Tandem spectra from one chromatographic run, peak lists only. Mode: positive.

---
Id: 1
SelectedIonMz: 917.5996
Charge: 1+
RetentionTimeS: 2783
mz: [195.0466,203.1038,219.1706,346.2757,362.2467,470.3425,471.4076,524.3831,551.6344,564.3629,574.3660,629.5945,630.4441,632.3124,686.5048,714.4332,742.4839,743.5959,798.7257,799.6411,840.0009,854.2875,857.3314,858.4080,859.7487,881.8452,882.7277,899.7041]
I: [42.4,12.9,56.1,9.5,18.9,11.1,11.6,11.2,9.4,78.7,10.7,56.5,11.8,10.9,38.6,8.6,37.8,16.8,8.2,100.0,7.2,7.8,8.2,10.8,13.6,10.1,10.3,30.9]

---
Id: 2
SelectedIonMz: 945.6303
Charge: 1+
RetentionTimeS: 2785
mz: [219.0808,261.1194,279.1724,346.1009,362.1560,524.2632,564.4178,579.4021,580.4236,624.4037,725.5531,783.5714,799.5480,826.6093,844.6165,927.7378]
I: [29.1,17.4,23.8,4.1,26.2,4.5,10.6,6.5,5.1,100.0,14.3,8.0,17.6,7.0,4.3,7.2]

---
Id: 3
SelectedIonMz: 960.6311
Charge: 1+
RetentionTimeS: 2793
mz: [265.1375,367.1444,422.2693,551.6749,624.3615,642.5958,648.3543,654.6677,655.7255,700.5918,704.2692,732.3535,737.4364,740.7727,768.7722,798.7886,855.5831,857.8131,873.5074,875.6672,878.6445,884.3568,900.7566,916.9009,924.5935,928.5968,942.8726,943.8295]
I: [11.1,12.5,11.0,18.3,12.4,11.6,12.6,10.7,58.5,22.3,21.4,13.4,24.7,17.1,12.4,11.0,15.9,14.2,46.2,32.9,13.1,28.2,10.8,22.9,11.6,27.2,100.0,13.6]

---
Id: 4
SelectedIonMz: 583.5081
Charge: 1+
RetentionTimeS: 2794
mz: [149.0953,157.0311,161.0585,185.1660,201.1276,203.1534,257.2763,261.1983,267.1276,269.1303,271.1568,277.1815,279.2148,279.9780,281.2490,285.1338,372.2085,399.4438,425.4146,491.4694,509.5684,520.4487,525.3354,527.3817,534.2599,538.2690,547.5929,565.5413]
I: [6.0,4.6,5.2,4.8,6.7,12.4,7.0,7.0,7.4,21.0,7.9,6.9,100.0,6.5,6.2,21.8,5.3,4.6,8.7,27.9,20.8,10.3,5.2,5.2,10.2,7.4,9.0,65.4]

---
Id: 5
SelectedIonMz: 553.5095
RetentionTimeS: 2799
mz: [123.1301,124.1254,125.1117,137.0657,138.1101,139.1069,151.1161,165.1547,221.1957,237.1437,238.1837,239.2011,240.2052,241.2109,272.2977,503.3000,504.1581,508.4821,520.2593,535.4650,536.1687]
I: [12.3,7.9,7.6,11.0,6.1,5.8,6.2,7.1,10.3,4.1,7.1,94.6,100.0,22.2,4.2,5.0,71.1,9.2,5.8,23.1,93.5]

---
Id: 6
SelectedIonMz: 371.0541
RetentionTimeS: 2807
mz: [128.9848,147.0817,195.0542,241.0785,259.1432,294.9859,310.9523,326.2986,329.0198,353.1398,355.1100]
I: [11.7,7.9,23.9,11.8,36.9,10.2,8.3,5.8,100.0,22.9,28.7]

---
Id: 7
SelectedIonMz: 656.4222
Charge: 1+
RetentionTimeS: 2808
mz: [443.1768,499.2392,555.3015,611.3638]
I: [5.1,100.0,66.8,15.9]

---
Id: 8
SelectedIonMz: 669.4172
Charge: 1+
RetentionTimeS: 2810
mz: [195.1436,311.2950,431.2092,432.1279,473.3043,474.2667,484.5445,504.2025,506.2222,522.1133,533.8231,539.2123,544.5779,545.6052,563.1237,564.0495,571.5508,588.4398,593.3406,606.4971,609.4606,611.4390,613.3753,623.4235,624.3699,650.9228,651.6274,659.6786]
I: [14.4,9.3,18.8,48.3,13.1,10.9,12.9,19.6,8.3,13.0,8.6,7.0,19.3,16.7,11.1,20.6,12.1,12.7,10.4,24.2,15.1,100.0,20.8,24.7,53.0,28.0,41.9,17.1]

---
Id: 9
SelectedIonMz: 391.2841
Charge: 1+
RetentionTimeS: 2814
mz: [113.0500,148.9455,166.9335,260.9553,279.1110,373.2031]
I: [30.1,94.1,15.9,23.4,100.0,8.0]

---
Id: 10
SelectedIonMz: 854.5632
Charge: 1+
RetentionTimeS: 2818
mz: [184.0112,324.2684,542.4035,543.3178,568.3566,569.3395,609.5780,610.5797,809.5983]
I: [100.0,4.9,4.2,4.9,7.2,5.6,10.2,52.5,14.7]

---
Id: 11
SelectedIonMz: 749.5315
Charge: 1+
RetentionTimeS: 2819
mz: [184.0299,185.0496,364.3756,390.3727,391.2680,493.3585,511.3214,564.6078,575.8695,576.6075,577.6394,578.6041,606.6169,607.6027,608.5076,623.5807,651.8052,661.6040,686.6121,689.3521,690.5679,691.5498,704.6968,713.5681,714.8038,729.1959,731.5929,732.6550]
I: [63.4,15.3,7.0,17.5,18.8,9.6,6.4,12.7,9.0,20.4,100.0,74.5,18.6,6.0,8.5,7.1,14.5,8.5,14.1,23.7,29.9,37.7,10.9,5.7,6.2,5.9,52.3,21.3]

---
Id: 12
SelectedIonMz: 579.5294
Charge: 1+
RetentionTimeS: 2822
mz: [123.1271,135.0945,136.0902,137.0501,149.1292,150.0716,151.0938,152.1187,153.1357,165.1363,239.2250,240.2055,241.1863,247.2251,248.2236,249.2099,265.2572,266.2444,267.2520,321.3211,322.3033,323.3040,504.4836,505.5574]
I: [8.4,11.6,7.2,7.5,5.8,5.1,7.7,5.3,4.2,6.9,42.0,39.3,13.8,13.5,18.5,7.5,66.3,100.0,34.3,11.6,23.0,13.3,8.6,21.5]

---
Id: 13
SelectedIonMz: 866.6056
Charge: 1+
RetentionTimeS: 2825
mz: [240.1580,258.0499,259.0212,307.3293,324.2778,503.3328,551.6478,564.2876,577.6984,578.6844,593.5765,608.9212,609.7003,610.8856,621.8030,622.6929,655.0255,681.7372,731.7212,736.6465,765.7145,768.4858,803.4226,806.6646,808.4261,830.6364,834.6426,848.6512]
I: [5.2,85.4,5.0,10.3,11.9,5.7,7.9,5.1,9.7,5.0,10.6,5.2,100.0,5.7,5.5,9.7,5.2,54.3,6.3,5.1,37.6,10.7,34.8,5.0,21.9,11.4,8.1,34.7]

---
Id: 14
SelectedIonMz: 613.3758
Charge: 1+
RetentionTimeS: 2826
mz: [444.1802,445.1835,499.2400,500.2430,501.2463,557.3090]
I: [11.5,14.4,5.4,49.2,100.0,16.1]

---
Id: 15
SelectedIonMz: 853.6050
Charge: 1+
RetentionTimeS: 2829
mz: [324.2280,350.2904,361.3163,387.3136,542.3375,568.3379,609.5538,610.1910,808.5167]
I: [12.7,15.4,7.8,6.4,17.3,12.4,100.0,4.4,27.8]

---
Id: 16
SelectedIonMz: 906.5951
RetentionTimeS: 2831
mz: [221.0691,266.9978,281.0213,341.0098,341.8759,355.0015,429.1448,430.1623,503.2934,577.5922,591.6620,599.6189,601.5495,623.5468,624.5594,646.6219,651.2821,750.4646,771.8706,779.4047,794.6318,825.7394,843.8479,846.4646,848.6346,861.6161,888.6572,889.6752]
I: [8.8,9.6,28.3,23.8,7.8,51.8,100.0,23.7,11.7,8.9,11.6,10.0,83.3,10.0,11.0,18.8,9.3,8.0,7.7,8.7,10.7,12.0,28.6,11.3,58.4,21.9,85.8,56.1]

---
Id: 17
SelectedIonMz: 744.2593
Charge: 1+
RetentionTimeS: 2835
mz: [281.0028,296.9968,340.9919,355.0334,371.0746,429.0766,445.0959,519.0728,651.0500,667.1057,681.1821]
I: [7.2,5.4,4.7,24.8,22.8,100.0,38.9,5.3,6.5,36.4,29.4]

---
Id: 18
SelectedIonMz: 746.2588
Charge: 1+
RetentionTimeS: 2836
mz: [184.0389,354.9833,356.0768,357.0664,371.1486,372.1655,373.0406,429.0656,430.1955,431.0737,445.0485,446.1866,447.0826,520.2250,521.2139,575.5267,652.9701,669.0753,683.1837,728.4351]
I: [10.0,14.0,12.8,28.6,17.3,14.5,22.0,50.7,35.6,100.0,23.3,32.5,41.2,5.0,13.5,91.2,19.2,83.1,76.2,9.5]

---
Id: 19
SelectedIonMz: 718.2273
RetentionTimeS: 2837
mz: [184.1016,281.0745,283.0788,297.2518,299.1591,355.1127,356.0891,357.1030,371.1782,372.1217,373.1300,429.0550,430.1379,431.0771,445.1363,446.1009,447.1170,521.1504,653.0547,668.2406,669.1259,669.9028,683.1681,700.5256]
I: [9.9,6.8,6.9,5.6,5.1,10.1,5.8,13.2,9.5,4.0,20.9,27.4,25.3,65.2,17.2,11.7,43.3,7.9,14.5,16.2,100.0,7.0,74.8,7.9]

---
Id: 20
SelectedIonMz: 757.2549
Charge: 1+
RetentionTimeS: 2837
mz: [108.9319,124.1362,184.0730,185.0770,186.0782,188.9644,314.3370,519.7941,728.3278]
I: [4.1,4.0,100.0,22.8,11.1,4.7,4.7,4.7,4.2]

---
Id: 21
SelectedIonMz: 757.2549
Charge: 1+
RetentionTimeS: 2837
mz: [184.0106,185.0173,186.0135,539.3275,573.6465,574.4421,577.8555,615.6096,658.6021,697.4922,698.5951,701.4882,712.5471,739.6021,740.5599,742.4365]
I: [100.0,35.0,9.7,7.0,6.7,10.5,5.7,4.9,6.5,36.1,40.8,9.0,14.7,15.3,10.0,4.1]

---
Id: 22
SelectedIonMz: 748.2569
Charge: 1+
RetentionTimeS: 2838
mz: [184.0485,355.1774,357.0861,358.0552,359.0886,371.0437,373.1517,374.1447,375.1406,429.1064,430.0793,431.0790,432.0465,433.0846,446.2053,447.1683,448.1686,449.2001,522.7920,576.5525,577.5552,655.2531,670.0831,671.1315,684.2234,685.1708,729.8053,730.6748]
I: [49.9,11.7,22.0,22.7,12.2,12.5,27.0,17.3,14.9,12.0,30.4,96.1,58.3,90.7,13.9,37.6,24.0,25.5,13.4,27.9,35.2,13.0,20.5,100.0,11.9,75.4,9.3,19.9]

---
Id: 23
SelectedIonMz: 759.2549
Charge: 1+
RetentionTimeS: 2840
mz: [184.0856,184.9242,281.0397,282.0836,341.0836,354.9887,429.2261,430.1068,503.2410,504.2059,594.2602,654.0424,699.4352,740.9865,741.8643]
I: [100.0,15.2,27.0,14.6,5.6,4.4,10.8,27.2,6.4,27.3,5.1,8.8,5.2,6.9,14.1]

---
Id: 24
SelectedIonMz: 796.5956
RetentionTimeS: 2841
mz: [577.6017,578.6157,579.5256,625.5487]
I: [17.2,32.1,100.0,11.4]

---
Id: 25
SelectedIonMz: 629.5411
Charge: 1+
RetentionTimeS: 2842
mz: [269.2363,270.2091,341.3277,342.3148,343.2957]
I: [4.5,7.0,55.8,100.0,54.4]

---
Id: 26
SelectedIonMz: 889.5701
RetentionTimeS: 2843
mz: [269.1995,627.5345,628.5629,629.5524,704.6973,871.5750]
I: [4.0,13.3,28.4,100.0,7.9,11.1]

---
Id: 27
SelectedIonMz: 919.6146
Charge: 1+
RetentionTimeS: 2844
mz: [219.1530,362.2185,564.5101,579.4852,624.4447,659.6493,787.6804,799.6219,901.9564]
I: [12.4,4.1,6.6,7.2,100.0,5.5,5.0,12.2,7.9]

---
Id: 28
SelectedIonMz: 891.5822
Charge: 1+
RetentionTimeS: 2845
mz: [203.1945,219.1919,564.3350,576.1786,576.8793,578.6267,603.4871,628.6462,630.6276,631.7032,647.5933,686.4961,703.5953,706.7867,718.1599,743.5076,799.7122,809.6427,810.6643,814.6108,815.5668,817.5326,831.6663,832.5468,833.6438,861.8584,873.6337,874.4905]
I: [9.3,100.0,33.1,17.8,11.2,27.8,41.6,34.2,22.0,20.6,16.5,11.4,9.3,20.8,16.9,14.7,77.3,29.0,13.3,12.0,10.6,18.6,29.7,11.3,17.3,10.2,59.7,9.0]

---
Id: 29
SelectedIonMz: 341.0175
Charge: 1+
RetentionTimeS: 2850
mz: [109.1084,111.1390,123.1158,137.0887,151.0811,153.1269,179.2288,201.1134,247.2396,249.2998,262.9875,265.2586,267.2664,281.2373,285.2026,295.0682,296.1234,299.2008,305.2600,322.2792,323.3057,324.9685,325.9623,341.0204]
I: [10.5,6.6,10.5,6.0,3.3,2.6,2.0,2.3,5.6,2.7,2.3,3.6,20.3,8.1,37.5,5.7,3.2,4.2,2.3,6.5,14.8,47.7,15.2,100.0]

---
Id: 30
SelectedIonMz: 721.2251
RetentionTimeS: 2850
mz: [184.0584,185.0149,432.1147,434.1617,671.4108,672.2493,686.2859,702.6262,703.6187]
I: [100.0,17.7,6.7,4.3,4.3,16.1,12.7,20.1,13.2]

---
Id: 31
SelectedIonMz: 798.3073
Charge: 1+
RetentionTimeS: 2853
mz: [100.1121,184.0731,185.0768,195.0028,396.6714,603.5322]
I: [47.6,100.0,5.3,30.5,4.2,5.2]

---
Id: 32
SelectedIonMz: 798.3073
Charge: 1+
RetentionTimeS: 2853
mz: [184.0818,195.0787,577.6625,578.5607,579.5602,580.6669,581.5836,603.6437,613.5276,614.2632,625.5127,626.5933,627.5554,655.6603,657.0527,717.5802,739.6906,752.5853,779.7786,780.7103]
I: [16.0,10.5,10.2,38.0,47.4,100.0,38.2,33.7,25.1,4.7,34.6,23.5,10.0,5.2,5.7,4.7,4.3,5.6,8.7,22.9]

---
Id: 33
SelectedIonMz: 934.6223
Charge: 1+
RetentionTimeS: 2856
mz: [627.6310,628.5779,629.5825,674.6217]
I: [21.1,42.5,100.0,7.4]

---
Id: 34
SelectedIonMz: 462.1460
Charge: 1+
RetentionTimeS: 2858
mz: [91.0041,109.0883,127.1599,149.0445,150.0435,156.1743,159.0657,263.1078,341.0161,342.0181,354.9153,359.0271,360.0288,430.0887,436.5120]
I: [6.2,5.4,5.2,24.9,16.5,7.9,5.4,5.1,25.7,61.9,5.5,32.1,100.0,21.7,5.7]

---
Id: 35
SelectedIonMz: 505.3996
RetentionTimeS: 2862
mz: [194.9642,221.1201,223.1352,235.0804,281.0919,282.0135,283.0613,342.9805,347.2153,401.0965,406.2910,416.2162,417.0629,424.4244,429.3831,431.2110,442.3485,445.3591,446.2761,447.3055,451.4074,459.3696,460.2587,461.1540,469.4346,487.3987,488.4070,489.1747]
I: [4.3,8.2,5.6,7.7,15.0,6.1,24.3,4.5,5.3,8.4,4.9,10.1,16.0,6.4,5.2,7.5,22.9,5.6,5.1,15.8,4.6,12.3,86.3,5.9,9.1,100.0,30.2,14.4]

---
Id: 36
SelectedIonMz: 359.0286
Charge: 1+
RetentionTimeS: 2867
mz: [139.0950,141.0924,169.9648,179.1847,201.1255,207.1122,213.1345,217.2421,233.2754,241.1837,247.2881,267.7183,271.1046,281.2419,296.2311,299.1501,303.1888,313.2951,314.2332,317.1202,317.9564,326.1938,331.6515,340.6592,341.2906,342.2545,343.0400,350.2883]
I: [6.2,6.0,6.5,5.2,6.4,6.2,8.7,7.6,7.4,6.6,19.3,13.3,9.2,6.6,29.0,35.2,8.3,16.3,100.0,31.4,8.9,7.8,7.2,24.1,72.9,13.5,5.8,5.8]

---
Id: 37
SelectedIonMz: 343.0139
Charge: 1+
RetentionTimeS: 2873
mz: [75.0247,231.1996,243.1710,255.2081,283.1528,297.2153,298.2603,325.0387,326.0980,326.9918,328.0265,328.8181,343.0089]
I: [4.1,4.1,6.4,4.4,4.5,18.7,22.3,21.6,48.3,100.0,48.9,5.7,86.2]

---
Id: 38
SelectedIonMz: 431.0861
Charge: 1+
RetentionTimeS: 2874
mz: [341.0473,342.0557,342.9845]
I: [21.1,31.2,100.0]

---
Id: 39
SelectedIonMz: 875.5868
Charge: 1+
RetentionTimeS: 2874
mz: [100.1122,110.1402,152.1042,163.1114,164.0641,184.0728,209.1176,217.1596,219.1740,307.1168,324.9799,329.0757,340.8271,346.1786,362.1720,363.1790,484.0940,569.6066,577.5228,656.0536,668.5208,749.2014,783.5121,793.4934,799.5221]
I: [56.8,4.6,4.1,7.7,4.5,16.6,7.9,13.2,100.0,26.5,4.7,5.1,4.2,13.1,7.4,23.4,4.3,4.0,18.6,4.9,4.7,4.6,6.7,13.1,6.3]

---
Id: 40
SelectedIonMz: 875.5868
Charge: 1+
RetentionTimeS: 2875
mz: [219.1280,346.2180,362.1495,564.4056,577.5760,579.4075,624.4402,742.4818,743.4783,783.6196,787.6027,798.9501,799.6064,828.5427]
I: [15.3,4.4,8.6,21.0,24.2,7.0,100.0,5.7,13.2,15.1,4.2,4.9,57.8,6.2]

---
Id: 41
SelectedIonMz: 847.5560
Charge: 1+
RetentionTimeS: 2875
mz: [136.1237,184.0733,185.0778,195.0028,198.0374,203.8220,207.2516,242.7546,258.7542,276.7734,413.9059,427.1860,502.1861,623.3859]
I: [5.7,100.0,11.2,10.6,5.4,5.3,5.1,4.9,6.0,5.1,4.8,6.2,5.6,5.0]

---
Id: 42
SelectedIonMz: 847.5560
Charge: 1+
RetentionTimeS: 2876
mz: [184.0176,320.7457,364.3936,461.3721,476.4829,549.6576,559.3940,561.7065,563.3137,564.4387,565.3416,587.4308,602.5844,603.5784,661.7905,662.6536,675.5840,749.6377,756.8182,784.6908,787.5670,788.4618,789.6257,802.5012,803.5328,804.6976,829.7325,830.9445]
I: [17.9,11.2,15.9,19.4,10.2,10.4,11.5,13.3,11.1,11.4,38.3,12.4,16.6,26.6,10.4,100.0,36.8,13.0,11.2,21.9,17.2,22.1,19.8,23.4,13.1,15.6,100.0,11.1]

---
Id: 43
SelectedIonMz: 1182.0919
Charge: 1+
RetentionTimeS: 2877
mz: [573.2100,601.0959,673.1489,701.1086,1164.5417,1165.1427]
I: [18.8,51.7,22.0,70.6,18.9,100.0]

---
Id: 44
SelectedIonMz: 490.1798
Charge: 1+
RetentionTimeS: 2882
mz: [307.2731,385.2888,401.1293,402.1164,409.3679,427.3649,444.0862,445.3283,472.4072,473.3811]
I: [4.5,4.9,6.7,11.2,9.5,15.2,5.5,100.0,32.1,16.5]

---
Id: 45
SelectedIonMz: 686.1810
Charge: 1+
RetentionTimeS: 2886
mz: [223.0632,225.0432,281.0511,285.0089,299.0617,341.0002,355.0698,357.0648,359.0294,361.0281,371.0990,429.0794]
I: [19.2,11.1,19.7,33.5,21.1,6.1,100.0,5.4,6.4,6.5,5.4,4.0]

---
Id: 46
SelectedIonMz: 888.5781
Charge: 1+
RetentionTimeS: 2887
mz: [342.2665,343.2606,627.5464,628.5640,703.5999,752.5704,803.7191,812.5042,830.2465,870.5671]
I: [4.5,4.4,18.5,100.0,10.5,7.4,4.9,4.1,5.7,11.9]

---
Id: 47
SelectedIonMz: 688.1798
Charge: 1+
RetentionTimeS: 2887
mz: [355.0559,356.0600,357.0641,371.0900,372.0716,373.0688,547.5114,670.9764]
I: [36.9,22.4,44.6,66.9,42.4,100.0,27.1,5.9]

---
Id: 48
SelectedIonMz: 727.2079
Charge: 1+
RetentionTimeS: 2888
mz: [184.0661,543.5442,544.5891,629.7057,664.5444,667.5034,668.4757,669.5287,681.5087,682.4911,708.6670,709.6160]
I: [12.9,15.1,9.0,15.6,4.8,100.0,61.8,4.8,6.7,25.3,7.3,8.1]

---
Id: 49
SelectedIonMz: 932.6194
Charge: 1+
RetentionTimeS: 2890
mz: [286.9904,287.9933]
I: [100.0,14.7]

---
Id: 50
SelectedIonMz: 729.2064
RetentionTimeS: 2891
mz: [184.0732,185.0775]
I: [100.0,12.2]

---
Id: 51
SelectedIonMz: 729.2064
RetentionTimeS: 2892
mz: [183.9995,185.0380,394.1987,429.1132,587.4856,601.3577,630.6566,655.3945,669.5541,670.4484,683.7480,710.4465,711.5239]
I: [100.0,7.3,4.1,5.2,4.1,6.0,7.2,6.2,32.8,21.7,6.0,11.7,19.6]

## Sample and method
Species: Mus musculus
MS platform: LTQ Orbitrap Velos Pro
Preparation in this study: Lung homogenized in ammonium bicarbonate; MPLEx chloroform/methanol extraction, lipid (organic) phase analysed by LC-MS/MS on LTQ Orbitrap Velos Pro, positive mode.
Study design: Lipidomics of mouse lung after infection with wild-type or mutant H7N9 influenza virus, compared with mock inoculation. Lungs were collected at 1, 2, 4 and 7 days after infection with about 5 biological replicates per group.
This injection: material: lung; method: lipidomics LC-MS/MS positive mode, LTQ Orbitrap Velos Pro; time: 1 days
Study: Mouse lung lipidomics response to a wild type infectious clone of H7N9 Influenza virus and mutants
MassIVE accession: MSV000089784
